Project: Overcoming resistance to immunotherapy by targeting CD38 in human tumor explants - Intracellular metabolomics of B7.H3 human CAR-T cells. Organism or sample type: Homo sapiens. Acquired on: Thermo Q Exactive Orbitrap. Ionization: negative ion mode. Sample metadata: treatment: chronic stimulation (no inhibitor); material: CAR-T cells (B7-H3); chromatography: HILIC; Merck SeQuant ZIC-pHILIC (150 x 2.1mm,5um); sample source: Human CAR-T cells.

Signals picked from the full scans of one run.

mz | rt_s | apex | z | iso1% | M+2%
247.030 | 636 | 2.6e6 | - | - | -
294.993 | 636 | 2.1e6 | - | - | -
140.011 | 637 | 2.0e6 | - | - | -
75.009 | 637 | 1.8e6 | - | - | -
94.980 | 642 | 2.0e7 | - | - | -
103.003 | 644 | 2.3e6 | 1 | 4 | -
258.061 | 644 | 1.5e6 | 1 | 12 | -
302.051 | 645 | 1.5e6 | 1 | 14 | -
94.980 | 646 | 1.8e7 | - | - | -
105.019 | 646 | 1.2e7 | - | - | -
128.035 | 646 | 1.2e7 | 1 | 6 | -
172.025 | 646 | 5.5e6 | 1 | 6 | -
86.025 | 646 | 2.5e6 | - | - | -
217.035 | 649 | 1.5e6 | 1 | 8 | -
96.969 | 651 | 4.5e6 | - | - | -
177.004 | 651 | 3.0e6 | 1 | 7 | -
337.088 | 651 | 2.3e6 | - | - | -
333.059 | 651 | 1.7e6 | 1 | 12 | 10
133.014 | 653 | 1.7e7 | 1 | 5 | 1
365.053 | 653 | 4.8e6 | 1 | 11 | -
115.003 | 653 | 2.2e6 | - | - | -
179.056 | 655 | 2.4e7 | 1 | 7 | 1
105.019 | 655 | 1.9e7 | 1 | 3 | 1
363.068 | 655 | 2.3e6 | 1 | 12 | -
243.062 | 655 | 2.2e6 | 1 | 10 | -
279.071 | 655 | 1.6e6 | - | - | -
345.057 | 656 | 6.6e6 | 1 | 13 | 3
273.072 | 656 | 4.8e6 | 1 | 12 | -
505.987 | 657 | 2.3e7 | 1 | 12 | 3
263.474 | 657 | 3.5e6 | 2 | 21 | -
426.021 | 657 | 2.1e6 | - | - | -
527.955 | 658 | 4.7e6 | 1 | 26 | 16
319.030 | 662 | 2.1e6 | 1 | 13 | -
245.030 | 662 | 1.9e6 | 1 | 11 | -
75.009 | 663 | 2.4e6 | - | - | -
393.011 | 666 | 5.4e6 | 1 | 11 | 4
407.027 | 666 | 2.6e6 | 1 | 18 | -
272.040 | 666 | 2.2e6 | 1 | 12 | -
565.047 | 670 | 2.9e6 | 1 | 25 | 8
456.992 | 670 | 1.8e6 | 1 | 16 | -
135.030 | 672 | 2.6e8 | 1 | 5 | 1
423.022 | 672 | 2.6e8 | 1 | 14 | 4
422.025 | 672 | 6.3e7 | - | - | -
207.014 | 672 | 5.8e7 | 1 | 7 | 2
437.017 | 672 | 4.7e6 | 1 | 12 | 5
415.036 | 672 | 3.5e6 | 1 | 18 | 5
379.032 | 672 | 1.8e6 | 1 | 12 | -
459.000 | 672 | 1.8e6 | 1 | 13 | -
307.047 | 672 | 1.5e6 | 1 | 16 | -
351.037 | 673 | 3.1e6 | 1 | 14 | -
135.035 | 674 | 2.0e6 | - | - | -
423.052 | 674 | 1.8e6 | - | - | -
157.011 | 676 | 1.6e6 | - | - | -
76.970 | 676 | 1.5e6 | - | - | -
94.980 | 677 | 2.1e7 | - | - | -
310.988 | 677 | 3.6e6 | 1 | 8 | 6
362.083 | 677 | 1.7e6 | 1 | 16 | -
279.052 | 677 | 1.6e6 | 1 | 10 | -
228.996 | 679 | 2.2e6 | 1 | 6 | -
156.030 | 680 | 6.7e6 | 1 | 6 | -
388.965 | 683 | 2.9e6 | - | - | -
239.003 | 684 | 1.9e6 | - | - | -
204.998 | 693 | 2.0e6 | 1 | 7 | -
335.006 | 695 | 2.6e6 | 1 | 11 | 4
118.998 | 698 | 9.5e6 | 1 | 3 | 1
300.949 | 698 | 1.7e6 | - | - | -
178.982 | 698 | 1.5e6 | - | - | -
201.004 | 699 | 4.3e6 | 1 | 7 | -
149.009 | 699 | 2.8e6 | 1 | 4 | -
263.051 | 702 | 1.9e6 | 1 | 9 | -
219.062 | 702 | 1.5e6 | 1 | 8 | -
172.957 | 707 | 3.3e6 | - | - | -
205.035 | 707 | 2.4e6 | 1 | 8 | -
88.988 | 709 | 4.8e6 | - | - | -
362.084 | 709 | 3.6e6 | 1 | 11 | 4
313.003 | 711 | 2.2e7 | 1 | 7 | 3
165.040 | 711 | 9.1e6 | 1 | 5 | 1
390.981 | 711 | 7.5e6 | 1 | 14 | 5
312.007 | 711 | 5.6e6 | - | - | -
209.030 | 711 | 5.3e6 | 1 | 7 | 2
389.984 | 711 | 1.8e6 | - | - | -
88.988 | 713 | 4.0e7 | - | - | -
132.995 | 715 | 2.4e6 | 1 | 3 | -
304.995 | 715 | 1.8e6 | 1 | 10 | -
307.011 | 716 | 4.9e6 | 1 | 10 | 3
617.153 | 716 | 2.0e6 | 1 | 21 | 8
305.062 | 716 | 1.7e6 | 1 | 19 | -
110.970 | 718 | 2.1e6 | 1 | 3 | -
88.988 | 719 | 1.4e8 | 1 | 2 | 1
220.939 | 719 | 2.6e7 | 1 | 4 | 4
298.916 | 719 | 2.0e7 | - | - | -
148.954 | 719 | 6.1e6 | 1 | 2 | 4
282.956 | 719 | 4.9e6 | - | - | -
376.894 | 719 | 4.7e6 | 1 | 15 | 8
204.979 | 719 | 2.3e6 | 1 | 5 | -
299.916 | 719 | 1.6e6 | 1 | 31 | -
482.960 | 721 | 3.0e6 | 1 | 13 | 5
94.980 | 722 | 2.0e7 | - | - | -
210.972 | 722 | 1.9e7 | 1 | 1 | 2
200.965 | 722 | 3.8e6 | 1 | 5 | -
288.949 | 723 | 4.0e7 | - | - | -
270.938 | 723 | 1.2e7 | - | - | -
209.975 | 723 | 4.8e6 | - | - | -
269.942 | 723 | 3.0e6 | - | - | -
290.946 | 723 | 2.9e6 | - | - | -
287.953 | 725 | 1.0e7 | - | - | -
289.948 | 725 | 4.2e6 | 1 | 21 | -
198.954 | 725 | 2.4e6 | - | - | -
94.980 | 726 | 2.0e7 | - | - | -
366.926 | 726 | 8.9e6 | 1 | 18 | 9
348.916 | 726 | 3.4e6 | 1 | 19 | 11
365.930 | 726 | 2.2e6 | - | - | -
96.960 | 732 | 3.5e6 | - | - | -
372.970 | 735 | 1.1e7 | 1 | 13 | 5
371.974 | 735 | 2.6e6 | - | - | -
293.996 | 735 | 1.9e6 | - | - | -
294.993 | 736 | 7.6e6 | 1 | 6 | 3
173.009 | 736 | 3.1e6 | 1 | 6 | -
191.019 | 738 | 8.4e7 | 1 | 7 | 1
111.008 | 738 | 5.9e6 | 1 | 6 | -
129.019 | 738 | 2.7e6 | 1 | 5 | -
94.980 | 743 | 1.7e7 | - | - | -
321.046 | 751 | 2.8e6 | 1 | 12 | 3
116.983 | 752 | 1.7e6 | - | - | -
261.024 | 752 | 1.7e6 | 1 | 11 | -
317.062 | 755 | 2.0e6 | 1 | 13 | 3
94.980 | 758 | 1.6e7 | - | - | -
175.024 | 760 | 2.2e6 | 1 | 6 | -
333.046 | 761 | 1.6e6 | 1 | 14 | -
94.980 | 765 | 1.6e7 | - | - | -
319.030 | 765 | 3.2e6 | 1 | 12 | 3
194.905 | 767 | 1.7e6 | - | - | -
116.983 | 787 | 2.5e7 | 1 | 3 | 1
189.004 | 804 | 1.8e7 | 1 | 7 | 1
94.980 | 809 | 1.6e7 | - | - | -
347.025 | 812 | 8.6e6 | 1 | 14 | 3
142.998 | 812 | 2.3e6 | 1 | 6 | -
140.983 | 813 | 2.3e6 | 1 | 6 | -
320.062 | 822 | 6.7e6 | 1 | 12 | 2
302.051 | 823 | 2.5e6 | 1 | 12 | -
127.003 | 825 | 5.4e6 | 1 | 6 | 1
232.924 | 841 | 1.6e6 | - | - | -
94.980 | 842 | 1.5e7 | - | - | -
173.104 | 844 | 9.0e6 | 1 | 6 | -
131.082 | 845 | 1.6e6 | 1 | 5 | -
172.958 | 848 | 7.6e6 | - | - | -
183.112 | 848 | 4.8e6 | - | - | -
154.947 | 848 | 2.3e6 | - | - | -
347.025 | 869 | 1.9e6 | 1 | 14 | -
194.905 | 887 | 1.4e7 | - | - | -
272.883 | 887 | 6.2e6 | - | - | -
195.905 | 887 | 2.3e6 | - | - | -
116.928 | 887 | 1.7e6 | - | - | -
94.980 | 918 | 1.5e7 | - | - | -
238.891 | 926 | 1.5e6 | - | - | -
94.980 | 1006 | 1.4e7 | - | - | -
94.980 | 1010 | 1.4e7 | - | - | -
154.947 | 1022 | 1.8e6 | - | - | -
100.985 | 1049 | 6.5e6 | - | - | -
145.983 | 1064 | 4.5e6 | - | - | -
140.978 | 1066 | 2.2e7 | - | - | -
401.369 | 1066 | 7.2e6 | - | - | -
348.887 | 1066 | 3.7e6 | - | - | -
442.864 | 1066 | 2.7e6 | - | - | -
296.907 | 1066 | 2.2e6 | - | - | -
162.966 | 1066 | 1.5e6 | - | - | -
122.967 | 1067 | 6.4e7 | - | - | -
166.957 | 1067 | 3.0e7 | - | - | -
633.294 | 1067 | 3.2e6 | 2 | 71 | -
732.092 | 1067 | 2.7e6 | - | - | -
895.370 | 1067 | 2.3e6 | - | - | -
162.966 | 1067 | 1.8e6 | - | - | -
270.928 | 1067 | 1.7e6 | - | - | -
683.440 | 1068 | 3.7e6 | - | - | -
931.693 | 1068 | 2.3e6 | 1 | 50 | -
189.942 | 1068 | 1.6e6 | - | - | -
685.776 | 1069 | 1.7e7 | - | - | -
908.707 | 1069 | 5.3e6 | 1 | 12 | -
802.739 | 1069 | 3.7e6 | - | - | -
654.788 | 1069 | 3.6e6 | - | - | -
666.280 | 1069 | 3.2e6 | - | - | -
754.084 | 1069 | 3.0e6 | - | - | -
772.247 | 1069 | 2.4e6 | 2 | 72 | -
825.227 | 1069 | 1.6e6 | - | - | -
124.001 | 1069 | 1.6e6 | - | - | -
228.941 | 1069 | 1.5e6 | - | - | -
878.211 | 1069 | 1.5e6 | 2 | 75 | -
665.778 | 1070 | 1.9e7 | 1 | 13 | -
272.921 | 1070 | 7.1e6 | - | - | -
246.942 | 1070 | 4.8e6 | - | - | -
719.263 | 1070 | 2.8e6 | 2 | 97 | -
983.673 | 1070 | 2.7e6 | - | - | -
560.316 | 1070 | 2.6e6 | 2 | 75 | -
860.048 | 1070 | 2.5e6 | - | - | -
792.243 | 1070 | 2.3e6 | 2 | 62 | -
277.924 | 1070 | 1.8e6 | - | - | -
162.960 | 1071 | 2.7e8 | 1 | 1 | 1
228.931 | 1071 | 2.5e8 | 1 | 3 | 2
400.867 | 1071 | 2.2e8 | 1 | 5 | 2
334.895 | 1071 | 1.9e8 | 1 | 4 | -
